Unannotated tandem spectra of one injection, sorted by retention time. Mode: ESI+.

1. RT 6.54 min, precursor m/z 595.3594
89.0591; 1 / 121.0634; 1 / 133.0854; 1 / 247.2065; 1 / 552.3067; 1 / 592.3507; 2 / 592.8491; 2 / 593.3530; 1 / 595.3585; 100

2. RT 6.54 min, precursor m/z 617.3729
133.0860; 1 / 352.2831; 1 / 477.9920; 1 / 540.0085; 3 / 558.0207; 1 / 614.3638; 2 / 614.8636; 1 / 615.0289; 1 / 615.3668; 1 / 617.3721; 100

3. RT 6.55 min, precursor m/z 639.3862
89.0592; 1 / 133.0858; 1 / 227.2009; 2 / 247.2053; 1 / 337.2071; 1 / 343.2229; 1 / 636.3780; 2 / 636.8817; 2 / 637.3811; 1 / 639.3855; 100

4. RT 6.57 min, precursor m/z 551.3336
89.0589; 1 / 121.0636; 1 / 133.0861; 1 / 227.2007; 2 / 247.2058; 1 / 508.2792; 1 / 548.3254; 2 / 548.8252; 2 / 549.3271; 1 / 551.3321; 100

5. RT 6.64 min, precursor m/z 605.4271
337.1078; 1 / 573.3502; 1 / 573.8495; 1 / 602.3493; 1 / 603.3511; 1 / 605.4267; 100

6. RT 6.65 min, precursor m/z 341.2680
105.0331; 10 / 163.0757; 8 / 341.2672; 100

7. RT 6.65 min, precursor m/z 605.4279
319.2265; 1 / 337.1059; 1 / 602.3630; 1 / 605.4276; 100

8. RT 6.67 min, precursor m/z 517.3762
515.3752; 4 / 517.3755; 100

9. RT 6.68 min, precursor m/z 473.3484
472.3037; 1 / 473.3480; 100

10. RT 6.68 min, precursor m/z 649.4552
337.1064; 4 / 338.1122; 1 / 369.1725; 1 / 646.3945; 24 / 646.8970; 19 / 647.4003; 9 / 647.8991; 2 / 649.4552; 100

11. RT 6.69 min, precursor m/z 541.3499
89.0601; 3 / 124.0821; 1 / 133.0862; 3 / 177.1133; 1 / 538.3413; 2 / 538.8448; 1 / 539.3445; 1 / 541.3494; 100

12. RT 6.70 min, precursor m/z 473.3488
472.3017; 1 / 472.8058; 1 / 473.3484; 100

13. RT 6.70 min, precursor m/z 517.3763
133.0857; 1 / 515.3746; 4 / 517.3765; 100

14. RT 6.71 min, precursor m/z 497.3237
89.0599; 2 / 133.0858; 3 / 177.1116; 1 / 379.1641; 1 / 397.1745; 1 / 415.1859; 1 / 494.3133; 3 / 494.8185; 2 / 495.3214; 1 / 497.3226; 100

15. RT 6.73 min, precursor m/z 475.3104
473.3488; 100 / 475.3096; 46

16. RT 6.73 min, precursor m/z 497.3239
89.0589; 2 / 133.0860; 1 / 379.1588; 1 / 397.1753; 1 / 415.1837; 1 / 433.1985; 1 / 494.3145; 2 / 494.8155; 2 / 495.3195; 1 / 497.3231; 100

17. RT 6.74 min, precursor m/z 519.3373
517.3767; 70 / 519.3363; 100

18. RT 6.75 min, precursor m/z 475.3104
472.3009; 4 / 472.8027; 4 / 473.3490; 95 / 475.3100; 100

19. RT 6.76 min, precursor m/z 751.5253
751.5250; 100

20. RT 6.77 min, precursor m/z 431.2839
428.2746; 5 / 428.7767; 6 / 429.3222; 100 / 431.2832; 42

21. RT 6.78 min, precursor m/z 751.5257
751.5255; 100

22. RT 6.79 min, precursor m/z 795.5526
795.5526; 100

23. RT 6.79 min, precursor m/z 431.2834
89.0592; 6 / 133.0851; 4 / 189.0446; 2 / 233.0695; 3 / 428.2737; 9 / 428.7758; 14 / 429.3204; 52 / 431.2821; 100

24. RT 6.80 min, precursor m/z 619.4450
393.9750; 1 / 413.9794; 1 / 455.9915; 1 / 475.9967; 1 / 477.9948; 1 / 540.0104; 3 / 558.0213; 1 / 619.4452; 100

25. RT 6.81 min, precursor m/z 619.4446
477.9931; 1 / 540.0103; 2 / 558.0233; 1 / 619.4448; 100

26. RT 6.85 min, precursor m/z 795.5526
795.5521; 100

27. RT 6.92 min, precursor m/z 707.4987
707.4987; 100

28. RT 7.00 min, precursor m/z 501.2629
215.0459; 20 / 343.1289; 8 / 371.1269; 13 / 389.1335; 6 / 399.1945; 10 / 401.2086; 6 / 427.1866; 10 / 445.1985; 26 / 499.3723; 28 / 501.2622; 100

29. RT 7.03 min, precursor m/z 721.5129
719.4968; 1 / 721.5139; 100

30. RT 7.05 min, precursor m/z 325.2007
95.0879; 3 / 183.0805; 3 / 186.2241; 3 / 269.1386; 4 / 325.2019; 100

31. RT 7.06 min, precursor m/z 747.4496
315.0980; 5 / 389.1736; 11 / 445.2358; 100 / 446.2393; 26 / 447.2419; 5

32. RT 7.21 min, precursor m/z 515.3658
218.9465; 1 / 236.9588; 4 / 293.0201; 2 / 397.2722; 1 / 399.2909; 5 / 400.2948; 1 / 443.3368; 2 / 512.3460; 2 / 513.3585; 11 / 515.3644; 100

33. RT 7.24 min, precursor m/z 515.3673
397.2727; 2 / 399.2933; 4 / 400.2852; 1 / 443.3326; 2 / 457.3309; 1 / 497.3643; 1 / 511.8366; 1 / 512.3497; 1 / 513.3600; 18 / 515.3675; 100

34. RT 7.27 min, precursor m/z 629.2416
261.1107; 32 / 262.1151; 4 / 335.2240; 3 / 409.1282; 27 / 410.1312; 4 / 507.2009; 13 / 508.2053; 5 / 613.4512; 4 / 626.3441; 3 / 629.2405; 100

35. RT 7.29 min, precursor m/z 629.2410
261.1105; 35 / 262.1132; 5 / 287.0927; 4 / 335.2226; 2 / 409.1283; 29 / 410.1320; 5 / 507.2038; 11 / 508.2090; 3 / 613.4520; 2 / 629.2399; 100

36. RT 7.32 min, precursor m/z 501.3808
499.3788; 59 / 501.3805; 100

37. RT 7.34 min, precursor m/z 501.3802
499.3786; 51 / 501.3794; 100

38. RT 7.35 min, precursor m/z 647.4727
133.0873; 1 / 335.2228; 1 / 337.1067; 10 / 338.1104; 1 / 365.1407; 1 / 626.0087; 1 / 644.4470; 1 / 645.3528; 1 / 645.4266; 4 / 647.4738; 100

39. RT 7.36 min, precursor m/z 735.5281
365.1311; 1 / 732.4471; 1 / 732.4974; 2 / 733.4792; 3 / 733.9543; 1 / 735.5280; 100

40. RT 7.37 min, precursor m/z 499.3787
415.3312; 1 / 496.3430; 1 / 497.2882; 3 / 497.3623; 20 / 499.3780; 100

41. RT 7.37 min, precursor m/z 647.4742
99.0796; 1 / 337.1073; 10 / 338.1097; 1 / 644.4489; 1 / 645.4370; 3 / 647.4742; 100

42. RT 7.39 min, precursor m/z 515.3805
115.0748; 5 / 277.1806; 6 / 279.1596; 8 / 397.2746; 31 / 398.2784; 9 / 399.2827; 15 / 455.3144; 13 / 475.3196; 7 / 497.3596; 7 / 513.3597; 100

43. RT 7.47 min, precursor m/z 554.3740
261.1213; 2 / 443.3406; 2 / 495.3485; 2 / 499.3755; 2 / 510.3347; 2 / 511.3036; 2 / 511.3438; 2 / 517.3254; 8 / 551.3845; 3 / 554.3748; 100

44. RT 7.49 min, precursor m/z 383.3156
111.0366; 3 / 113.0143; 4 / 127.0312; 3 / 129.0478; 6 / 251.1837; 3 / 347.2916; 2 / 363.3199; 4 / 381.2629; 2 / 381.3315; 24 / 383.3149; 100

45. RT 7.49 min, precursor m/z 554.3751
107.0870; 2 / 495.3613; 2 / 499.3803; 3 / 511.3172; 2 / 517.3336; 3 / 518.3314; 4 / 551.3701; 4 / 551.6371; 2 / 552.3889; 3 / 554.3745; 100

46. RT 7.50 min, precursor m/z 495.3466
89.0583; 8 / 147.1176; 8 / 343.2622; 20 / 411.3321; 11 / 477.3373; 24 / 478.3410; 10 / 493.3357; 19 / 495.3395; 100

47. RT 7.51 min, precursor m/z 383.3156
81.0717; 3 / 111.0358; 5 / 127.0336; 3 / 129.0481; 4 / 145.0423; 4 / 218.9856; 2 / 308.3040; 2 / 363.3219; 2 / 381.3329; 25 / 383.3164; 100

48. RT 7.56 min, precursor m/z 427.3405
81.0683; 2 / 121.0998; 3 / 135.0804; 2 / 135.1161; 2 / 185.1356; 2 / 243.1740; 2 / 273.2192; 3 / 381.3164; 11 / 425.3319; 2 / 427.3416; 100

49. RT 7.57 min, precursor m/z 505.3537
155.0668; 2 / 199.0939; 2 / 337.1656; 3 / 465.3328; 1 / 502.3840; 16 / 503.3317; 5 / 503.3728; 5 / 505.3528; 100

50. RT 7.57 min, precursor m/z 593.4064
149.1293; 1 / 171.1057; 1 / 411.3664; 11 / 412.3674; 3 / 573.4094; 1 / 590.3828; 6 / 590.4326; 5 / 591.3129; 3 / 591.3901; 5 / 593.4077; 100

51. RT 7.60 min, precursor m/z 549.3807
142.0617; 1 / 221.1152; 1 / 337.1104; 3 / 381.1893; 1 / 515.3413; 1 / 546.4062; 5 / 547.3192; 2 / 547.3608; 8 / 547.4128; 3 / 549.3791; 100

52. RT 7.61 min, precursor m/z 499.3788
135.1163; 1 / 381.2721; 1 / 440.1967; 1 / 441.2183; 3 / 442.2203; 1 / 496.2640; 3 / 497.2802; 9 / 497.3621; 21 / 499.3781; 100

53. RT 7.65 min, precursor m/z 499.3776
329.0862; 3 / 385.1488; 13 / 441.2124; 22 / 442.2169; 6 / 497.2752; 49 / 497.3633; 30 / 499.3773; 100

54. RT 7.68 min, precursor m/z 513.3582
397.2723; 100 / 398.2755; 25 / 415.2847; 8 / 439.2873; 18 / 440.2816; 6 / 455.3143; 29 / 456.3200; 10 / 497.3584; 7 / 511.3436; 24 / 513.3579; 63

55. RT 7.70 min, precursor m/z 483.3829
109.1027; 2 / 159.1150; 2 / 444.3482; 2 / 480.3501; 2 / 481.3632; 7 / 483.3841; 100

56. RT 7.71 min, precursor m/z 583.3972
95.0852; 1 / 107.0857; 1 / 140.0699; 1 / 365.1857; 1 / 399.3085; 1 / 463.2353; 1 / 580.8727; 1 / 581.2927; 1 / 581.3912; 3 / 583.3957; 100

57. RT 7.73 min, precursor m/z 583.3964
161.1319; 1 / 515.3404; 1 / 519.3032; 1 / 558.0195; 2 / 581.3138; 1 / 581.4087; 5 / 583.3960; 100

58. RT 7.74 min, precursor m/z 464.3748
149.1324; 4 / 461.3252; 26 / 462.3311; 15 / 464.3715; 100

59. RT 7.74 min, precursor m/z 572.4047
117.0887; 15 / 261.1101; 10 / 313.1967; 10 / 337.1078; 16 / 389.2529; 11 / 447.3017; 15 / 505.3389; 12 / 569.4063; 100 / 570.4100; 50 / 572.4083; 8

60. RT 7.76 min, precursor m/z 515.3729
397.2734; 18 / 398.2787; 9 / 415.2808; 3 / 439.2796; 3 / 455.3118; 11 / 456.3118; 3 / 473.3585; 2 / 497.3711; 3 / 513.3549; 25 / 515.3740; 100

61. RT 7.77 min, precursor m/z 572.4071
117.0912; 5 / 261.1089; 5 / 311.2923; 5 / 331.2139; 5 / 337.1091; 6 / 389.2516; 10 / 447.2941; 8 / 569.4054; 100 / 570.4095; 33 / 572.4108; 8

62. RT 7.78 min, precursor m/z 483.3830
425.2147; 9 / 481.2791; 63 / 481.3680; 11 / 483.3833; 100

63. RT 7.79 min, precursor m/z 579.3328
162.9787; 9 / 180.9894; 56 / 216.9893; 15 / 219.0050; 8 / 235.0006; 28 / 237.0531; 10 / 244.9846; 21 / 262.9955; 100 / 263.9993; 10 / 319.0587; 13

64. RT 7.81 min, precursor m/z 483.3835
425.2155; 4 / 481.2791; 40 / 481.3664; 10 / 483.3821; 100

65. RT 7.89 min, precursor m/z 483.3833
480.3556; 2 / 481.3692; 14 / 483.3828; 100

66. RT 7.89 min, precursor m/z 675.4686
337.1086; 6 / 338.1058; 1 / 365.1345; 11 / 366.1436; 1 / 628.9030; 1 / 672.4232; 2 / 672.4697; 4 / 673.4082; 1 / 673.4743; 4 / 675.4692; 100

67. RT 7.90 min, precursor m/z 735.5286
732.4510; 6 / 732.5224; 8 / 733.5094; 6 / 735.5288; 100

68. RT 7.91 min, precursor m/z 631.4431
109.0989; 1 / 165.0970; 1 / 235.1258; 1 / 335.2207; 1 / 513.3605; 1 / 585.2538; 1 / 628.4519; 2 / 629.4611; 5 / 631.4435; 100

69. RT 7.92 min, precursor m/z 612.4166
269.1350; 5 / 283.2631; 10 / 284.2681; 3 / 315.0946; 5 / 317.1754; 2 / 609.3431; 11 / 609.4150; 3 / 610.3474; 9 / 610.4371; 2 / 612.4160; 100

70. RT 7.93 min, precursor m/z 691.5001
337.1028; 4 / 631.4396; 2 / 687.9351; 3 / 688.3914; 2 / 688.4786; 5 / 689.4727; 6 / 691.4992; 100

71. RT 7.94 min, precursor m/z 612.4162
209.0580; 2 / 265.1225; 1 / 283.2654; 4 / 315.0959; 2 / 417.2408; 2 / 609.3376; 12 / 609.4207; 2 / 610.3428; 6 / 610.4053; 2 / 612.4170; 100

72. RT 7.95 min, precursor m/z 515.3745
283.2624; 2 / 303.1967; 1 / 329.2409; 1 / 497.3557; 1 / 512.3494; 2 / 513.2784; 2 / 513.3606; 11 / 515.3723; 100

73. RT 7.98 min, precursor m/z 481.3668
397.3465; 3 / 439.3237; 9 / 440.3249; 2 / 443.3063; 2 / 478.3373; 7 / 479.3162; 3 / 479.3526; 12 / 481.3668; 100

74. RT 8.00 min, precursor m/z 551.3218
421.1827; 2 / 449.2538; 12 / 450.2556; 3 / 451.2679; 6 / 452.2718; 2 / 477.2486; 11 / 478.2531; 3 / 495.2586; 4 / 549.3102; 3 / 551.3208; 100

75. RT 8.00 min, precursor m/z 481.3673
93.0687; 4 / 329.2438; 9 / 441.2373; 5 / 464.3758; 5 / 478.3403; 4 / 479.3497; 15 / 481.3651; 100

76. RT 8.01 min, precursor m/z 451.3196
195.0681; 8 / 449.2998; 7 / 451.3213; 100

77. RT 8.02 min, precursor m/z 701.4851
337.1035; 1 / 698.4210; 1 / 698.4913; 1 / 699.4012; 1 / 699.4575; 2 / 699.5086; 2 / 699.9505; 1 / 701.4849; 100

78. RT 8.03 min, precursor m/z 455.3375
133.1004; 5 / 135.0779; 5 / 149.1315; 5 / 189.1642; 6 / 205.1620; 5 / 257.2249; 5 / 419.3268; 5 / 437.3457; 22 / 453.3345; 17 / 455.3370; 100

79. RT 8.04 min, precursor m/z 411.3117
173.0946; 20 / 175.1116; 8 / 191.1082; 17 / 213.1620; 5 / 411.3088; 100

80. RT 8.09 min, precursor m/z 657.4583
135.1169; 4 / 654.4214; 6 / 654.4839; 5 / 655.4745; 15 / 657.4580; 100

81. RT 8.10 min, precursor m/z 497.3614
135.1134; 5 / 195.0975; 5 / 263.1632; 9 / 365.1376; 3 / 381.2775; 11 / 382.2817; 3 / 465.3364; 5 / 494.3397; 3 / 495.3440; 22 / 497.3614; 100

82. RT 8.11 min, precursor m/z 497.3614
81.0694; 3 / 301.1775; 2 / 381.2798; 9 / 383.2935; 3 / 397.2761; 3 / 409.3073; 4 / 495.3429; 19 / 497.3609; 100

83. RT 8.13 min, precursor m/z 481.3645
191.1776; 1 / 329.2475; 1 / 465.3719; 2 / 478.3349; 2 / 479.3452; 4 / 481.3589; 100

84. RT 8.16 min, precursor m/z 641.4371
283.2670; 1 / 305.1583; 1 / 325.1976; 2 / 337.1064; 2 / 638.4547; 1 / 638.4991; 1 / 639.3336; 1 / 639.4417; 3 / 639.9033; 1 / 641.4370; 100

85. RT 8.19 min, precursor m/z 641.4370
277.1069; 1 / 305.1583; 1 / 337.1041; 1 / 638.3654; 1 / 638.8998; 1 / 639.3315; 1 / 639.4389; 2 / 641.4370; 100

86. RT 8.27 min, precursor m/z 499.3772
195.0983; 3 / 355.2577; 1 / 381.2773; 24 / 382.2808; 8 / 383.2800; 1 / 423.2880; 4 / 424.2932; 2 / 439.3153; 2 / 497.3597; 29 / 499.3764; 100

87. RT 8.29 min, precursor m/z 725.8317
365.1320; 10 / 722.9815; 6 / 723.3989; 8 / 723.4672; 17 / 723.5200; 13 / 725.8336; 100

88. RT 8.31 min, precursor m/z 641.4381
305.1570; 5 / 399.2488; 5 / 638.3647; 5 / 638.4689; 3 / 638.5146; 4 / 639.3197; 6 / 639.4565; 8 / 641.4366; 100

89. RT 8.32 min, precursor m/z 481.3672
479.3458; 13 / 481.3669; 100

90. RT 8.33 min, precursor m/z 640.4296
283.2615; 2 / 305.1562; 2 / 337.1058; 2 / 399.2469; 2 / 637.4325; 6 / 638.4519; 2 / 640.4291; 100

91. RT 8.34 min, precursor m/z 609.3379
337.1035; 5 / 479.2703; 7 / 553.2618; 5 / 607.3216; 30 / 607.4117; 11 / 607.4568; 17 / 609.3432; 100

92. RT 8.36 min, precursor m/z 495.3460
119.0843; 14 / 221.1200; 18 / 379.2639; 16 / 381.2811; 100 / 399.2813; 17 / 439.3181; 29 / 493.3333; 55 / 493.3853; 21 / 495.3448; 95

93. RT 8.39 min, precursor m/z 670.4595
283.2620; 1 / 365.1303; 1 / 499.3779; 2 / 667.0758; 2 / 667.3729; 1 / 667.4891; 3 / 668.4886; 1 / 670.4590; 100

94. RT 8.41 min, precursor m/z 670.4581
175.1353; 1 / 337.1092; 1 / 667.0869; 1 / 667.3965; 1 / 667.4691; 1 / 667.5011; 1 / 668.5081; 1 / 670.4590; 100

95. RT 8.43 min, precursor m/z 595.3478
437.2166; 1 / 465.2016; 2 / 466.2140; 1 / 483.2145; 2 / 539.2858; 17 / 540.2875; 4 / 541.2971; 1 / 593.3289; 1 / 593.3837; 1 / 595.3474; 100

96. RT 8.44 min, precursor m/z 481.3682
95.0846; 8 / 184.8885; 9 / 479.2694; 27 / 479.3479; 11 / 481.3666; 100

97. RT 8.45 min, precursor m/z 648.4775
87.0445; 4 / 117.0900; 8 / 157.1221; 6 / 175.1294; 5 / 278.9902; 12 / 337.1060; 100 / 338.1100; 16 / 645.3737; 8 / 645.4659; 11 / 646.4525; 6

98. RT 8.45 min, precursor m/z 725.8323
389.2539; 3 / 722.4854; 3 / 723.5103; 5 / 725.8318; 100

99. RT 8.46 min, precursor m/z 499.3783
184.8846; 3 / 381.2776; 23 / 382.2824; 9 / 395.2874; 2 / 399.2941; 2 / 423.2882; 10 / 439.3204; 11 / 440.3220; 3 / 497.3602; 34 / 499.3778; 100

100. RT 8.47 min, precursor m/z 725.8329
256.1337; 3 / 265.2547; 3 / 337.0988; 5 / 365.1423; 3 / 593.3297; 5 / 723.4795; 6 / 725.8329; 100

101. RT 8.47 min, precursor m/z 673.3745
407.2079; 9 / 669.9495; 4 / 670.4575; 100 / 670.9609; 72 / 671.4613; 35 / 673.3716; 21

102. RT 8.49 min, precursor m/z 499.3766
191.1044; 3 / 247.7405; 3 / 381.2786; 10 / 382.2833; 2 / 439.3157; 5 / 440.3308; 2 / 459.3228; 6 / 460.3293; 2 / 497.3625; 15 / 499.3776; 100

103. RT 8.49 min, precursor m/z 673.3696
407.2028; 10 / 669.9534; 11 / 670.4572; 100 / 670.9581; 71 / 671.4606; 32 / 673.3698; 20

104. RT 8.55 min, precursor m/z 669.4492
215.0180; 2 / 311.2939; 2 / 666.4877; 4 / 666.7430; 3 / 666.9509; 2 / 667.0801; 4 / 667.4209; 4 / 667.4929; 8 / 667.7609; 2 / 669.4493; 100

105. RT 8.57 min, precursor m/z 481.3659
184.8886; 5 / 421.3046; 4 / 479.3503; 57 / 481.3643; 100

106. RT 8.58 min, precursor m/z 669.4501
311.2918; 4 / 337.1139; 5 / 387.2570; 5 / 666.4194; 5 / 666.4611; 6 / 667.3762; 5 / 667.4611; 8 / 667.5062; 19 / 669.4520; 100

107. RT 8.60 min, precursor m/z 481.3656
121.0984; 6 / 479.3485; 38 / 481.3670; 100

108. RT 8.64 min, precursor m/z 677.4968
115.0756; 8 / 117.0913; 17 / 175.1326; 12 / 337.1055; 49 / 338.1078; 18 / 365.1358; 100 / 366.1375; 23 / 674.4616; 7 / 675.4571; 7 / 675.4857; 6

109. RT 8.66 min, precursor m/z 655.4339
305.1476; 3 / 337.1049; 22 / 338.1087; 21 / 339.1092; 8 / 632.4323; 6 / 632.9373; 13 / 652.4595; 4 / 652.4959; 8 / 653.4832; 7 / 655.4360; 100

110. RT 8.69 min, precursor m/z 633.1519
223.0576; 2 / 301.0643; 1 / 355.0717; 1 / 357.0698; 2 / 358.0636; 1 / 359.0247; 1 / 360.0206; 2 / 630.4262; 2 / 631.4685; 2 / 633.1519; 100

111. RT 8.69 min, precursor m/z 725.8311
337.1040; 1 / 593.3439; 1 / 621.3230; 1 / 622.3217; 1 / 699.9741; 1 / 722.4842; 2 / 723.4039; 3 / 723.4725; 1 / 723.5159; 3 / 725.8300; 100

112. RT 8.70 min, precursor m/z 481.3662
184.8877; 4 / 393.3085; 4 / 441.3264; 3 / 479.3539; 9 / 481.3662; 100

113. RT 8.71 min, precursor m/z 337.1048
102.0873; 5 / 256.2634; 100 / 257.2696; 10 / 337.1042; 87

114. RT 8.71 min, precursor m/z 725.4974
232.1098; 2 / 337.1145; 2 / 593.3337; 2 / 621.3268; 2 / 622.3238; 2 / 723.1208; 2 / 723.3912; 3 / 723.4980; 3 / 723.5378; 3 / 725.4958; 100

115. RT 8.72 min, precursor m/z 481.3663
105.0687; 5 / 184.8876; 5 / 393.3142; 4 / 479.3513; 18 / 481.3657; 100

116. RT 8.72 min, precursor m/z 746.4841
337.1030; 5 / 725.5055; 4 / 725.8201; 7 / 726.1650; 4 / 726.5055; 4 / 726.8487; 3 / 743.4944; 3 / 743.5399; 4 / 744.8527; 3 / 746.4808; 100

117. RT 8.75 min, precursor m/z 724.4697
133.0837; 2 / 284.8139; 4 / 337.1099; 5 / 461.3418; 3 / 593.3318; 4 / 621.3273; 4 / 699.4745; 2 / 721.4398; 4 / 722.5406; 3 / 724.4673; 100

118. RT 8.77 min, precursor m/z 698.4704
99.0803; 3 / 184.8892; 2 / 262.8311; 2 / 287.1374; 2 / 337.1087; 4 / 401.2668; 2 / 438.2844; 2 / 696.7433; 2 / 698.4698; 100

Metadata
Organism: Homo sapiens
Instrument: maXis
Run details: material: rectal swab; treatment: before probiotic supplement; method: C18 RP-UHPLC, positive, Bruker maXis Impact; clinical group: pregnant
Project: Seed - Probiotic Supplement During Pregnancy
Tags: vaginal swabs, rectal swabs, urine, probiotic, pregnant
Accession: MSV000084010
